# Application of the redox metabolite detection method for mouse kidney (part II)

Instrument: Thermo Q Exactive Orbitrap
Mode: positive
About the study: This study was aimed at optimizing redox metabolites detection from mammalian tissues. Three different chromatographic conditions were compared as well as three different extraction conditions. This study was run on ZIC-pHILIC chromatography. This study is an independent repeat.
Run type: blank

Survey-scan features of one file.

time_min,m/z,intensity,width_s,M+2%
7.46,125.107,2.4e4,22,-
7.46,537.355,2.0e4,24,-
7.48,327.253,2.9e4,94,-
7.48,123.080,2.4e4,18,-
7.48,444.851,2.4e4,28,-
7.51,74.060,2.9e4,24,-
7.51,526.843,2.7e4,19,-
7.51,111.117,2.4e4,22,-
7.51,404.236,2.2e4,9,-
7.51,358.233,2.1e4,9,-
7.53,478.389,3.0e4,21,-
7.53,588.446,2.8e4,60,-
7.53,173.128,2.4e4,36,-
7.56,184.133,2.7e4,73,-
7.56,424.865,2.3e4,10,-
7.58,332.005,3.3e4,183,-
7.58,175.112,3.1e4,28,-
7.58,243.936,3.0e4,22,-
7.58,137.046,2.9e4,40,-
7.58,426.884,2.7e4,25,-
7.58,259.238,2.3e4,12,-
7.58,125.060,2.2e4,7,-
7.58,117.139,2.0e4,7,-
7.61,290.268,3.3e4,81,-
7.61,399.891,3.3e4,103,-
7.61,257.222,2.6e4,13,-
7.61,91.054,2.3e4,76,-
7.63,242.175,2.9e4,25,-
7.63,251.046,2.4e4,31,-
7.63,306.181,2.2e4,15,-
7.66,198.001,2.9e4,28,-
7.66,225.148,2.8e4,18,-
7.71,251.164,2.4e4,7,-
7.71,289.273,2.4e4,19,-
7.71,229.085,2.1e4,10,-
7.73,158.986,3.4e4,88,-
7.73,256.165,2.8e4,63,-
7.73,535.265,2.6e4,7,-
7.73,153.138,2.5e4,27,-
7.73,115.112,2.4e4,7,-
7.73,550.217,2.3e4,18,-
7.73,121.101,2.2e4,19,-
7.78,371.101,2.8e4,25,-
7.78,493.408,2.2e4,19,-
7.81,358.201,3.1e4,48,-
7.81,374.903,3.1e4,46,-
7.81,376.060,2.8e4,18,-
7.81,126.053,2.6e4,25,-
7.81,526.843,2.5e4,6,-
7.83,157.086,2.9e4,165,-
7.83,262.165,2.9e4,88,-
7.83,435.176,2.6e4,25,-
7.83,217.107,2.6e4,57,-
7.83,126.066,2.5e4,24,-
7.83,400.305,2.4e4,6,-
7.83,208.934,2.3e4,15,-
7.83,537.355,2.2e4,16,-
7.86,202.144,2.6e4,67,-
7.86,509.323,2.4e4,13,-
7.86,832.239,1.9e4,18,-
7.88,218.139,2.9e4,30,-
7.88,122.060,2.5e4,22,-
7.88,445.119,2.4e4,34,-
7.88,518.431,2.2e4,21,-
7.91,224.185,3.1e4,18,-
7.91,201.168,1.7e4,15,-
7.93,268.103,3.3e4,30,-
7.93,147.984,2.8e4,24,-
7.96,243.936,3.0e4,10,-
7.96,272.258,2.3e4,37,-
7.98,229.191,2.5e4,19,-
7.98,358.233,2.2e4,10,-
7.98,154.122,2.0e4,12,-
7.98,124.041,2.0e4,10,-
7.98,209.139,1.8e4,13,-
8.01,174.112,3.0e4,72,-
8.01,173.128,2.5e4,21,-
8.01,125.038,2.4e4,24,-
8.01,326.146,2.2e4,27,-
8.01,213.094,2.1e4,13,-
8.03,162.076,2.2e4,10,-
8.03,309.227,2.1e4,12,-
8.06,236.897,2.8e4,13,-
8.06,220.199,2.7e4,36,-
8.06,129.102,2.3e4,9,-
8.06,326.881,2.1e4,13,-
8.08,191.128,2.8e4,13,-
8.08,117.066,2.8e4,52,-
8.08,107.070,2.5e4,37,-
8.08,175.112,2.5e4,7,-
8.08,116.002,2.2e4,15,-
8.11,759.221,2.6e4,30,-
8.11,184.133,2.3e4,16,-
8.11,284.294,2.1e4,13,-
8.11,252.144,1.9e4,7,-
8.13,127.086,2.5e4,27,-
8.13,143.118,1.9e4,10,-
8.16,121.101,2.5e4,28,-
8.16,298.346,2.1e4,16,-
8.18,195.138,2.3e4,18,-
8.18,240.195,2.1e4,12,-
8.18,221.074,2.0e4,15,-
8.18,435.176,1.9e4,6,-
8.21,173.153,2.7e4,69,-
8.21,426.841,2.3e4,24,-
8.21,303.902,2.3e4,25,-
8.23,203.143,3.0e4,78,-
8.23,444.851,2.8e4,25,-
8.23,240.918,2.0e4,12,-
8.23,439.220,2.0e4,19,-
8.23,355.116,1.8e4,10,-
8.26,122.060,3.0e4,12,-
8.26,448.349,3.0e4,118,-
8.26,506.852,2.4e4,12,-
8.28,153.138,3.0e4,46,-
8.28,210.185,2.3e4,21,-
8.28,154.123,2.1e4,22,-
8.28,212.032,2.0e4,16,-
8.31,126.066,2.8e4,25,-
8.31,759.221,2.7e4,40,-
8.31,236.164,2.5e4,7,-
8.33,280.162,3.4e4,162,-
8.33,344.227,3.0e4,52,-
8.33,314.146,2.6e4,51,-
8.33,526.843,2.6e4,9,-
8.33,195.088,2.5e4,9,-
8.33,198.001,2.5e4,12,-
8.36,137.984,2.1e4,10,-
8.36,255.231,2.0e4,18,-
8.36,423.869,1.9e4,12,-
8.38,286.212,2.6e4,6,-
8.38,137.096,2.4e4,30,-
8.38,360.977,2.0e4,18,-
8.41,413.266,2.8e4,27,-
8.41,388.342,2.6e4,22,-
8.41,213.185,2.3e4,9,-
8.41,115.112,2.3e4,24,-
8.41,193.133,2.1e4,19,-
8.43,290.268,2.8e4,37,-
8.43,570.457,2.7e4,10,-
8.43,339.131,2.7e4,28,-
8.46,300.201,3.2e4,149,-
8.46,243.936,2.4e4,19,-
8.46,125.038,2.3e4,9,-
8.46,243.206,2.3e4,13,-
8.46,174.149,2.1e4,15,-
8.48,332.185,2.6e4,16,-
8.48,509.323,2.5e4,10,-
8.48,289.273,2.4e4,27,-
8.48,351.937,2.2e4,13,-
8.48,211.107,2.1e4,22,-
8.51,203.143,3.1e4,13,-
8.51,539.163,2.8e4,118,-
8.51,504.861,2.7e4,16,-
8.51,426.884,2.3e4,21,-
8.51,166.144,2.1e4,15,-
8.51,478.827,2.1e4,12,-
8.53,376.060,2.8e4,13,-
8.53,221.074,2.4e4,15,-
8.56,237.169,2.9e4,67,-
8.56,162.076,2.9e4,13,-
8.56,309.227,2.5e4,22,-
8.56,224.128,2.3e4,12,-
8.58,183.160,3.1e4,100,-
8.58,129.102,1.9e4,15,-
8.61,330.336,2.2e4,9,-
8.63,550.217,2.9e4,60,-
8.63,380.874,2.9e4,22,-
8.63,131.085,2.7e4,64,-
8.63,173.153,2.6e4,48,-
8.63,252.144,2.3e4,10,-
8.63,228.102,2.2e4,12,-
8.63,518.432,2.2e4,13,-
8.66,142.134,3.2e4,97,-
8.66,181.122,2.6e4,31,-
8.66,426.841,2.3e4,10,-
8.71,303.902,3.2e4,84,-
8.71,537.355,3.1e4,27,-
8.71,196.105,2.5e4,27,-
8.71,221.117,2.4e4,48,-
8.71,164.067,2.0e4,12,-
8.73,421.873,1.9e4,10,-
8.76,200.128,3.4e4,91,-
8.76,210.112,3.3e4,121,-
8.76,165.091,2.9e4,42,-
8.76,142.086,2.7e4,28,-
8.76,380.900,2.5e4,37,-
8.76,240.918,2.1e4,22,-
8.78,137.060,3.2e4,79,-
8.78,290.884,3.0e4,111,-
8.78,326.146,2.8e4,28,-
8.78,144.102,2.6e4,18,-
8.78,526.843,2.6e4,25,-
8.78,247.226,2.5e4,28,-
8.78,292.908,2.5e4,21,-
8.78,170.165,2.5e4,10,-
8.78,471.105,2.4e4,19,-
8.78,326.881,2.2e4,24,-
8.78,127.086,2.2e4,16,-
8.78,236.164,2.1e4,12,-
8.78,388.342,1.9e4,13,-
8.81,125.038,2.7e4,19,-
8.81,145.122,2.7e4,43,-
8.81,122.060,2.2e4,31,-
8.81,588.446,2.2e4,18,-
8.81,257.247,2.1e4,12,-
8.81,253.190,2.1e4,10,-
8.81,236.909,1.7e4,6,-
8.83,332.162,2.5e4,10,-
8.86,251.046,2.9e4,36,-
8.86,444.851,2.4e4,15,-
8.88,448.349,2.9e4,45,-
8.88,413.266,2.7e4,30,-
8.88,431.384,2.7e4,16,-
8.88,439.220,2.6e4,30,-
8.88,324.907,2.6e4,10,-
8.88,217.107,2.3e4,25,-
8.88,129.102,2.2e4,15,-
8.88,509.324,2.2e4,9,-
8.91,157.086,3.0e4,24,-
8.91,468.389,2.6e4,33,-
8.91,504.861,2.5e4,10,-
8.91,182.009,2.4e4,37,-
8.91,260.912,2.3e4,12,-
8.91,358.893,2.3e4,6,-
8.91,324.216,2.2e4,10,-
8.91,477.223,2.1e4,13,-
8.91,124.041,2.0e4,21,-
8.93,105.954,2.9e4,82,-
8.93,121.065,2.8e4,66,-
8.93,224.185,2.3e4,52,-
8.96,343.295,2.8e4,21,-
8.96,184.144,2.7e4,22,-
8.96,327.252,2.2e4,16,-
8.98,121.101,2.3e4,16,-
9.01,260.149,2.8e4,58,-
9.01,200.201,2.4e4,24,-
9.03,126.053,2.4e4,24,-
9.03,256.165,2.3e4,19,-
9.03,175.119,2.3e4,7,-
9.03,121.958,2.0e4,9,-
9.06,115.112,2.6e4,12,-
9.06,457.879,2.0e4,9,-
9.08,123.080,3.2e4,31,-
9.08,165.113,2.8e4,36,-
9.08,121.040,2.7e4,108,-
9.08,418.859,2.4e4,28,-
9.08,99.055,2.2e4,19,-
9.11,343.895,2.8e4,81,-
9.11,258.110,2.6e4,15,-
9.11,221.074,2.3e4,31,-
9.11,422.338,2.2e4,12,-
9.11,309.227,1.9e4,10,-
9.13,314.146,3.0e4,33,-
9.13,424.864,2.9e4,61,-
9.13,444.851,2.9e4,22,-
9.13,150.027,2.9e4,60,-
9.13,251.046,2.5e4,9,-
9.13,159.157,2.4e4,19,-
9.13,157.097,2.3e4,10,-
9.13,204.123,2.2e4,16,-
9.13,302.880,2.1e4,22,-
9.13,288.253,2.1e4,12,-
9.16,243.206,2.6e4,25,-
9.16,193.159,2.4e4,67,-
9.16,332.185,2.4e4,19,-
9.16,154.122,2.1e4,13,-
9.16,254.211,2.1e4,13,-
9.16,426.841,2.1e4,16,-
9.16,78.956,2.0e4,18,-
9.18,121.101,2.4e4,19,-
9.18,144.065,2.1e4,16,-
9.18,471.105,1.9e4,12,-
9.21,165.055,2.5e4,22,-
9.21,157.086,2.2e4,13,-
9.21,388.342,1.8e4,15,-
9.23,163.112,3.2e4,143,-
9.23,332.005,2.9e4,82,-
9.23,388.254,2.2e4,15,-
9.23,203.143,1.9e4,15,-
9.26,290.268,3.1e4,25,-
9.26,262.165,2.8e4,7,-
9.26,362.210,2.7e4,16,-
9.26,137.096,2.4e4,19,-
9.26,344.227,2.2e4,22,-
9.26,236.909,2.1e4,45,-
9.28,175.112,2.4e4,16,-
9.31,193.122,3.0e4,100,-
9.33,452.880,2.6e4,12,-
9.33,518.900,2.6e4,15,-
9.33,509.323,2.4e4,25,-
9.33,272.258,2.2e4,12,-
9.33,186.112,2.0e4,13,-
9.36,476.198,3.0e4,179,-
9.36,220.182,2.8e4,40,-
9.36,91.054,2.4e4,9,-
9.36,600.519,2.1e4,15,-
9.38,172.144,3.2e4,21,-
9.38,169.086,3.1e4,13,-
9.38,306.300,2.9e4,78,-
9.38,224.185,2.7e4,19,-
9.38,248.112,2.5e4,19,-
9.38,184.133,2.5e4,34,-
9.41,164.930,3.3e4,134,-
9.41,125.107,3.3e4,79,-
9.41,290.884,3.2e4,53,-
9.41,292.908,3.1e4,10,-
9.41,243.206,2.9e4,10,-
9.41,75.093,2.8e4,72,-
9.41,126.102,2.7e4,10,-
9.43,100.039,3.3e4,57,-
9.43,260.149,2.8e4,27,-
9.43,404.236,2.7e4,18,-
9.43,537.355,2.4e4,7,-
9.43,184.144,2.4e4,56,-
9.43,446.846,2.3e4,16,-
9.46,149.013,2.6e4,25,-
9.46,140.107,2.3e4,13,-
9.46,112.095,2.2e4,7,-
9.46,302.880,2.2e4,15,-
9.46,504.861,1.9e4,12,-
9.48,468.389,2.6e4,16,-
9.48,266.138,2.4e4,6,-
9.48,358.893,1.8e4,16,-
9.51,124.041,2.8e4,34,-
9.51,162.076,2.6e4,72,-
9.51,193.095,2.5e4,10,-
9.51,242.175,2.1e4,45,-
9.53,332.185,2.9e4,13,-
9.53,111.117,2.7e4,16,-
9.53,324.859,2.6e4,13,-
9.53,252.144,2.5e4,49,-
9.53,123.080,2.3e4,24,-
9.53,165.091,2.3e4,16,-
9.53,193.159,2.1e4,16,-
9.56,234.134,2.7e4,22,-
9.58,359.196,3.0e4,36,-
9.58,268.103,2.8e4,109,-
9.58,142.086,2.3e4,13,-
9.58,200.201,2.3e4,27,-
9.60,296.918,3.3e4,211,-
9.60,137.060,3.2e4,68,-
9.60,399.891,3.2e4,65,-
9.60,124.041,3.1e4,15,-
9.60,159.157,2.8e4,10,-
9.60,759.220,2.4e4,22,-
9.63,380.900,3.1e4,54,-
9.63,236.164,2.6e4,21,-
9.63,288.253,2.3e4,9,-
9.63,115.112,2.0e4,16,-
9.63,760.220,2.0e4,15,-
9.65,499.204,3.3e4,66,-
9.65,181.122,3.1e4,54,-
9.65,240.918,3.0e4,49,-
9.65,251.046,2.8e4,22,-
9.65,444.850,2.7e4,16,-
9.65,338.884,2.1e4,9,-
9.68,131.085,2.5e4,19,-
9.70,478.827,2.9e4,76,-
9.70,74.060,2.6e4,21,-
9.70,145.122,2.4e4,24,-
9.70,233.967,2.2e4,9,-
9.70,363.924,2.2e4,16,-
9.73,332.279,2.4e4,28,-
9.73,143.154,2.3e4,33,-
9.73,187.133,2.0e4,10,-
9.75,482.836,2.7e4,19,-
9.75,142.134,2.7e4,13,-
9.75,573.491,2.6e4,28,-
9.75,245.222,2.5e4,7,-
9.75,221.117,2.2e4,12,-
9.75,344.227,2.2e4,10,-
9.78,185.184,3.3e4,46,-
9.78,169.086,3.1e4,18,-
9.78,413.266,2.9e4,24,-
9.78,202.144,2.7e4,16,-
9.78,290.268,2.5e4,42,-
9.78,221.074,2.3e4,31,-
9.78,332.185,2.2e4,16,-
9.80,379.901,3.2e4,78,-
9.80,158.986,2.8e4,78,-
9.80,198.160,2.8e4,37,-
9.80,75.093,2.8e4,20,-
9.80,165.113,2.8e4,27,-
9.80,468.389,2.6e4,9,-
9.80,539.163,2.5e4,22,-
9.80,170.925,2.5e4,37,-
9.80,358.201,2.4e4,9,-
9.80,127.086,2.3e4,10,-
9.83,362.209,3.1e4,40,-
9.83,482.405,2.9e4,21,-
9.83,537.355,2.4e4,22,-
9.83,111.117,2.0e4,13,-
9.83,87.092,1.9e4,16,-
9.85,184.133,3.0e4,7,-
9.85,292.908,2.9e4,25,-
9.85,354.284,2.9e4,34,-
9.85,313.175,2.9e4,26,-
9.85,203.955,2.9e4,15,-
9.85,243.206,2.4e4,15,-
